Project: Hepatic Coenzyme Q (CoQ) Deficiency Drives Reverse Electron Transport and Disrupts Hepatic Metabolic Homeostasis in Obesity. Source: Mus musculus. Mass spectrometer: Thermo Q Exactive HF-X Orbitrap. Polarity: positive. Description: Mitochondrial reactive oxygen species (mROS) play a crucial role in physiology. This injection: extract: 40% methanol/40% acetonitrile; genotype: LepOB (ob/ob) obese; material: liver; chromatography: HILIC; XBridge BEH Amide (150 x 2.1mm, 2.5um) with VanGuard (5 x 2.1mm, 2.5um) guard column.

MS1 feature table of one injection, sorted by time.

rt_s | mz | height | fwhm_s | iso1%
597 | 210.899 | 1.4e5 | 168 | -
597 | 145.014 | 1.1e5 | 31 | -
597 | 144.918 | 4.5e4 | 15 | -
597 | 450.158 | 4.2e4 | 7 | -
597 | 734.002 | 3.1e4 | 11 | -
597 | 103.976 | 3.1e4 | 15 | -
597 | 172.988 | 2.7e4 | 23 | -
597 | 145.002 | 2.5e4 | 13 | -
597 | 133.134 | 2.5e4 | 207 | -
597 | 657.124 | 2.5e4 | 15 | -
597 | 144.963 | 2.2e4 | 8 | -
597 | 122.981 | 2.2e4 | 16 | -
597 | 144.962 | 2.1e4 | 19 | -
597 | 364.142 | 1.7e4 | 16 | -
598 | 144.951 | 1.3e5 | 4 | -
598 | 212.897 | 1.2e5 | 171 | -
598 | 267.885 | 5.8e4 | 31 | -
598 | 222.893 | 4.6e4 | 34 | -
598 | 164.991 | 3.5e4 | 59 | -
598 | 144.919 | 3.3e4 | 15 | -
598 | 189.997 | 2.7e4 | 22 | -
598 | 457.161 | 2.4e4 | 41 | -
598 | 679.071 | 2.1e4 | 12 | -
598 | 212.105 | 2.1e4 | 8 | -
598 | 180.150 | 2.1e4 | 70 | -
598 | 234.912 | 1.8e4 | 30 | -
598 | 147.045 | 1.8e4 | 18 | -
598 | 105.934 | 1.7e4 | 13 | -
598 | 275.919 | 1.6e4 | 8 | -
599 | 194.886 | 7.2e4 | 51 | -
599 | 164.007 | 6.1e4 | 24 | -
599 | 265.887 | 5.5e4 | 33 | -
599 | 122.970 | 5.3e4 | 37 | -
599 | 214.895 | 3.3e4 | 47 | -
599 | 740.019 | 3.0e4 | 17 | -
599 | 673.072 | 2.5e4 | 24 | -
599 | 252.940 | 2.4e4 | 35 | -
599 | 395.196 | 2.3e4 | 30 | -
599 | 236.910 | 2.3e4 | 38 | -
599 | 472.001 | 2.3e4 | 18 | -
599 | 197.130 | 2.1e4 | 69 | -
599 | 189.002 | 1.7e4 | 30 | -
601 | 187.012 | 9.0e4 | 104 | -
601 | 220.895 | 6.1e4 | 28 | -
601 | 184.118 | 5.3e4 | 11 | -
601 | 147.014 | 5.2e4 | 15 | -
601 | 187.999 | 4.7e4 | 40 | -
601 | 691.062 | 4.4e4 | 21 | 30
601 | 145.078 | 4.1e4 | 10 | -
601 | 208.181 | 2.8e4 | 92 | -
601 | 287.022 | 2.7e4 | 10 | -
601 | 572.236 | 2.5e4 | 30 | -
601 | 229.034 | 2.2e4 | 34 | -
601 | 219.109 | 2.0e4 | 51 | -
602 | 144.951 | 1.0e5 | 9 | -
602 | 367.139 | 8.7e4 | 8 | -
602 | 125.000 | 7.8e4 | 10 | -
602 | 192.888 | 7.3e4 | 56 | -
602 | 340.028 | 6.1e4 | 12 | -
602 | 226.211 | 6.1e4 | 349 | -
602 | 227.035 | 3.9e4 | 50 | -
602 | 268.030 | 3.2e4 | 9 | -
602 | 138.111 | 2.7e4 | 134 | -
602 | 326.014 | 2.6e4 | 9 | -
602 | 386.046 | 2.3e4 | 8 | -
602 | 154.134 | 2.0e4 | 34 | -
602 | 224.027 | 1.9e4 | 10 | -
602 | 80.050 | 1.5e4 | 240 | -
603 | 228.037 | 8.1e4 | 11 | -
603 | 86.097 | 8.0e4 | 11 | -
603 | 389.121 | 6.5e4 | 8 | -
603 | 263.050 | 6.5e4 | 10 | -
603 | 185.071 | 6.2e4 | 11 | -
603 | 308.069 | 5.5e4 | 10 | -
603 | 282.041 | 4.0e4 | 10 | -
603 | 449.088 | 2.6e4 | 6 | -
603 | 404.057 | 2.6e4 | 10 | -
603 | 304.098 | 2.5e4 | 7 | -
603 | 242.127 | 2.2e4 | 7 | -
603 | 464.115 | 2.1e4 | 7 | -
603 | 382.075 | 1.9e4 | 8 | -
605 | 422.067 | 5.6e4 | 11 | -
605 | 362.010 | 4.3e4 | 10 | -
605 | 250.941 | 2.5e4 | 30 | -
605 | 285.179 | 2.5e4 | 57 | -
605 | 345.002 | 1.6e4 | 217 | -
606 | 127.039 | 1.8e5 | 8 | -
606 | 243.027 | 1.5e5 | 8 | -
606 | 225.016 | 1.4e5 | 8 | -
606 | 283.019 | 1.4e5 | 8 | -
606 | 261.037 | 1.4e5 | 10 | -
606 | 98.985 | 9.3e4 | 8 | -
606 | 207.005 | 6.2e4 | 7 | -
606 | 278.064 | 5.6e4 | 7 | -
606 | 305.001 | 5.6e4 | 10 | -
606 | 109.029 | 3.3e4 | 8 | -
606 | 344.114 | 2.1e4 | 43 | -
606 | 431.165 | 1.6e4 | 38 | -
608 | 147.012 | 3.9e4 | 36 | -
608 | 179.126 | 2.3e4 | 203 | -
608 | 273.921 | 1.8e4 | 25 | -
608 | 713.043 | 1.6e4 | 23 | -
609 | 291.130 | 1.1e5 | 7 | -
609 | 179.035 | 5.4e4 | 20 | -
612 | 274.941 | 8.3e4 | 198 | -
612 | 528.199 | 2.1e4 | 41 | -
612 | 359.026 | 1.8e4 | 50 | -
612 | 283.045 | 1.7e4 | 38 | -
613 | 196.885 | 1.6e4 | 109 | -
613 | 240.916 | 1.6e4 | 59 | -
613 | 218.934 | 1.6e4 | 26 | -
615 | 265.116 | 6.4e4 | 333 | -
615 | 324.846 | 4.6e4 | 156 | -
615 | 220.181 | 2.2e4 | 14 | -
615 | 282.048 | 1.9e4 | 23 | -
615 | 153.074 | 1.6e4 | 45 | -
616 | 322.848 | 3.5e4 | 164 | -
618 | 276.940 | 7.9e4 | 197 | -
618 | 186.912 | 3.5e4 | 71 | -
618 | 278.938 | 1.9e4 | 176 | -
619 | 164.930 | 6.7e4 | 88 | -
621 | 422.036 | 3.7e4 | 12 | -
622 | 242.907 | 1.5e4 | 80 | -
623 | 405.009 | 8.6e4 | 10 | -
623 | 598.068 | 5.5e4 | 6 | -
623 | 140.107 | 1.8e4 | 149 | -
625 | 144.102 | 4.1e4 | 6 | -
625 | 177.124 | 4.1e4 | 33 | -
625 | 255.132 | 2.9e4 | 6 | -
625 | 581.042 | 2.5e4 | 6 | -
625 | 226.905 | 1.8e4 | 74 | -
626 | 145.015 | 3.5e4 | 6 | -
628 | 220.926 | 1.8e4 | 69 | -
632 | 194.079 | 2.8e4 | 171 | -
632 | 157.084 | 2.1e4 | 309 | -
632 | 414.270 | 1.5e4 | 133 | -
633 | 333.058 | 3.4e4 | 8 | -
633 | 211.181 | 1.8e4 | 281 | -
636 | 655.170 | 7.8e4 | 9 | -
640 | 389.132 | 5.2e4 | 12 | -
640 | 261.037 | 1.5e4 | 9 | -
640 | 411.114 | 1.5e4 | 9 | -
644 | 343.004 | 2.0e4 | 190 | -
646 | 149.129 | 1.6e4 | 96 | -
649 | 145.015 | 3.1e4 | 15 | -
649 | 318.900 | 2.5e4 | 132 | -
652 | 250.892 | 2.0e4 | 129 | -
652 | 189.053 | 1.8e4 | 210 | -
652 | 416.868 | 1.7e4 | 149 | -
654 | 250.949 | 1.8e4 | 164 | -
655 | 164.074 | 1.3e5 | 25 | -
655 | 102.056 | 1.0e5 | 28 | -
655 | 144.928 | 5.8e4 | 229 | -
658 | 327.597 | 3.3e4 | 42 | -
661 | 124.087 | 6.6e4 | 103 | -
661 | 296.918 | 1.9e4 | 100 | -
663 | 298.097 | 2.8e4 | 28 | -
663 | 689.211 | 2.1e4 | 12 | -
664 | 684.256 | 2.1e4 | 9 | -
665 | 250.094 | 6.0e4 | 25 | -
665 | 249.064 | 2.6e4 | 25 | -
667 | 195.173 | 1.7e4 | 95 | -
667 | 654.186 | 1.6e4 | 29 | -
669 | 402.883 | 1.5e4 | 106 | -
671 | 234.918 | 1.7e5 | 229 | -
673 | 168.946 | 1.0e5 | 210 | -
676 | 194.118 | 1.2e5 | 30 | -
677 | 744.083 | 6.1e4 | 10 | 25
679 | 274.910 | 5.7e4 | 137 | -
680 | 340.882 | 2.4e4 | 127 | -
680 | 351.099 | 2.0e4 | 76 | -
680 | 226.988 | 1.7e4 | 171 | -
682 | 326.844 | 2.2e4 | 167 | -
685 | 179.035 | 2.9e4 | 35 | -
689 | 545.950 | 1.7e4 | 24 | -
690 | 529.985 | 3.0e4 | 20 | -
690 | 145.015 | 2.7e4 | 24 | -
690 | 195.075 | 1.5e4 | 17 | -
692 | 318.202 | 3.2e4 | 10 | -
692 | 334.865 | 1.8e4 | 204 | -
693 | 168.150 | 1.8e4 | 181 | -
694 | 293.103 | 2.0e4 | 152 | -
696 | 567.932 | 2.3e4 | 19 | -
696 | 199.009 | 1.7e4 | 11 | -
697 | 227.176 | 1.5e4 | 149 | -
699 | 324.147 | 1.6e4 | 62 | -
700 | 139.988 | 1.6e4 | 136 | -
703 | 425.045 | 3.5e4 | 23 | -
703 | 178.036 | 1.7e4 | 311 | -
709 | 152.949 | 1.5e4 | 127 | -
710 | 357.123 | 2.2e4 | 20 | -
713 | 194.118 | 1.2e5 | 12 | -
713 | 374.858 | 2.1e4 | 156 | -
713 | 178.142 | 1.6e4 | 224 | -
715 | 393.298 | 5.0e4 | 316 | -
722 | 194.118 | 1.2e5 | 7 | -
722 | 124.087 | 5.8e4 | 42 | -
722 | 227.116 | 3.1e4 | 10 | -
724 | 375.224 | 2.6e4 | 7 | -
724 | 364.001 | 1.6e4 | 19 | -
